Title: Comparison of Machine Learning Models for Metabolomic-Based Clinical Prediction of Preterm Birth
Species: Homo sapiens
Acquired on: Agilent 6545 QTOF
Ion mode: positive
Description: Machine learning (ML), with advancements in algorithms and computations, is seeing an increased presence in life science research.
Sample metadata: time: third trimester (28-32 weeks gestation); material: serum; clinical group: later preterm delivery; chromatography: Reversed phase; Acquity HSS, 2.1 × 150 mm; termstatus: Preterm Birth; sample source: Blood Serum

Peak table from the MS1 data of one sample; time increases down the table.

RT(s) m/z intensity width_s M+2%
271 541.815 1.2e3 11 -
271 553.308 1.0e3 13 -
271 694.379 7.4e2 9 -
272 849.489 8.3e2 23 -
272 959.555 1.3e3 23 -
272 566.330 4.6e3 10 -
272 985.570 2.8e3 13 -
272 608.340 1.9e3 17 -
272 552.806 1.4e3 12 -
272 257.063 1.2e3 3 -
272 511.288 1.1e3 15 -
272 617.345 1.1e3 12 -
272 191.029 8.6e2 4 -
272 186.113 7.7e2 3 -
273 561.811 1.1e3 11 -
273 283.165 1.1e3 6 -
273 256.107 9.3e2 3 -
273 511.210 7.1e2 3 -
273 192.100 2.3e3 3 -
273 166.086 1.7e3 3 -
273 473.258 1.4e3 3 -
273 857.487 9.1e2 10 -
273 491.320 6.3e2 11 -
273 560.805 6.3e2 8 -
273 986.572 1.4e3 16 -
273 269.099 1.4e3 3 -
273 530.824 1.3e3 12 -
274 230.139 1.1e3 5 -
274 666.381 7.8e2 19 -
274 170.118 7.6e2 5 -
274 616.342 6.7e2 22 -
274 597.851 6.1e2 14 -
274 248.126 3.5e3 2 -
274 253.141 2.0e3 5 -
274 210.110 1.7e3 3 -
274 596.289 1.2e3 3 -
274 313.664 9.4e2 5 -
274 617.847 8.0e2 8 -
274 226.144 7.3e2 3 -
274 386.204 4.4e3 3 -
274 111.081 1.2e3 7 -
274 224.128 1.2e3 3 -
274 960.557 7.6e2 21 -
274 549.809 7.3e2 11 -
274 539.324 6.0e2 11 -
275 294.691 1.6e3 4 -
275 567.328 1.4e3 10 -
275 608.842 9.9e2 11 -
275 129.091 7.3e2 6 -
275 586.358 1.2e3 14 -
275 125.096 7.1e2 7 -
275 123.081 2.2e3 6 -
275 358.210 2.0e3 3 -
275 258.185 9.1e2 3 -
275 605.343 6.5e2 13 -
275 121.101 6.3e2 7 -
276 196.096 9.1e2 4 -
276 212.071 7.1e2 2 -
276 587.257 1.1e3 3 -
276 119.084 1.0e3 3 -
276 217.144 9.7e2 3 -
276 460.734 7.7e2 3 -
276 271.130 4.7e3 3 -
276 237.160 2.9e3 3 -
276 199.132 1.7e3 5 -
276 610.264 1.1e3 3 -
276 220.133 7.6e2 4 -
276 251.175 6.2e2 3 -
277 541.261 4.0e3 3 10
277 413.227 8.2e2 4 -
277 150.089 4.2e3 4 -
277 138.063 1.4e3 4 -
277 531.201 9.5e2 4 -
277 118.051 8.4e2 4 -
277 393.181 6.4e2 2 -
278 174.092 3.7e3 3 -
278 239.070 3.4e3 4 -
278 58.065 3.1e3 4 -
278 193.076 1.8e3 4 -
278 347.167 1.5e3 7 -
278 504.265 1.5e3 4 -
278 251.146 9.1e2 2 -
278 104.044 2.5e3 4 -
278 337.211 2.0e3 4 -
278 211.143 1.8e3 3 -
278 143.060 1.0e3 5 -
278 114.092 6.3e2 4 -
278 265.104 1.6e3 6 -
278 245.087 9.4e2 5 -
278 777.449 6.5e2 22 -
279 97.065 1.3e3 8 -
279 241.141 8.4e2 3 -
279 931.546 7.0e2 16 -
279 252.159 6.0e2 3 -
279 192.102 2.2e3 3 -
279 139.076 1.9e3 5 -
279 234.123 1.5e3 3 -
279 137.096 1.1e3 6 -
279 135.081 9.0e2 6 -
279 451.250 8.7e2 4 -
280 385.242 1.2e3 3 -
280 652.883 7.5e2 14 -
280 263.125 5.9e2 3 -
280 842.476 5.9e2 14 -
280 663.874 1.2e3 13 -
280 307.100 1.2e3 3 -
280 672.879 1.0e3 14 -
280 641.892 9.0e2 10 -
280 205.045 8.8e2 3 -
280 497.272 8.4e2 9 -
280 372.258 7.6e2 5 -
281 183.063 1.9e3 3 -
281 233.115 1.4e3 3 -
281 517.284 1.1e3 3 -
281 278.119 9.8e2 3 -
281 225.110 3.5e3 7 -
281 625.374 2.4e3 11 -
281 286.237 1.7e3 3 -
281 660.876 6.7e2 7 -
282 699.442 2.3e3 8 -
282 217.144 1.9e3 3 -
282 350.225 1.3e3 11 -
282 229.107 3.4e3 3 -
282 261.157 1.6e3 3 -
282 283.151 1.5e3 6 -
282 471.195 1.0e3 4 -
282 163.549 9.6e2 4 -
282 250.144 8.4e2 3 -
282 697.425 6.7e2 15 -
282 531.801 6.0e2 9 -
282 471.737 4.2e3 3 -
282 169.086 2.4e3 3 -
282 719.409 1.6e3 20 -
282 143.118 1.3e3 3 -
282 283.115 8.8e2 8 -
282 467.263 6.3e2 2 -
283 386.204 3.5e3 3 -
283 728.413 1.4e3 10 -
283 223.111 9.9e2 4 -
283 727.909 7.2e2 8 -
283 671.875 6.7e2 7 -
283 774.942 1.4e3 10 -
283 625.301 7.4e2 2 -
283 364.222 6.9e2 3 -
283 357.118 6.7e2 3 -
283 806.461 6.2e2 16 -
283 859.483 5.8e2 4 -
283 293.143 4.4e3 3 -
283 637.301 3.0e3 3 -
283 585.287 2.8e3 3 -
283 103.055 2.2e3 3 -
283 238.180 1.6e3 4 -
283 211.131 1.3e3 5 -
283 587.337 8.0e2 11 -
283 631.283 7.3e2 4 -
283 654.290 6.8e2 3 -
283 708.918 6.0e2 12 -
284 727.410 9.1e2 8 -
284 285.161 6.0e2 3 -
284 452.737 2.9e3 5 -
284 783.947 1.4e3 10 -
284 327.137 1.1e3 4 -
284 219.099 8.9e2 7 -
284 861.494 8.3e2 16 -
284 172.133 7.6e2 5 -
284 265.121 1.1e3 2 -
285 194.115 2.4e3 12 -
285 279.097 9.3e2 3 -
285 216.100 6.7e2 4 -
285 729.417 5.9e2 11 -
285 917.528 7.1e2 14 -
285 734.423 5.9e2 22 -
285 677.398 3.3e3 10 -
285 168.138 2.6e3 3 -
285 548.290 1.8e3 3 -
285 575.227 1.3e3 3 -
285 839.983 1.0e3 11 -
285 782.945 8.5e2 10 -
285 289.161 6.7e2 13 -
285 726.416 6.6e2 14 -
285 323.094 6.6e2 3 -
286 592.348 1.4e3 12 -
286 895.516 1.0e3 12 -
286 838.479 9.6e2 13 -
286 810.507 7.8e2 11 -
286 253.141 3.2e3 7 -
286 329.156 9.1e2 5 -
286 481.276 8.3e2 8 -
286 416.750 6.6e2 11 -
286 218.115 1.4e3 3 -
286 391.193 1.1e3 6 -
286 733.424 7.0e2 26 -
287 239.089 4.1e3 3 -
287 121.088 3.8e3 3 -
287 126.593 1.9e3 3 -
287 839.481 1.4e3 12 -
287 234.149 1.3e3 3 -
287 414.235 1.1e3 21 -
287 831.480 9.3e2 15 -
287 231.099 8.2e2 6 -
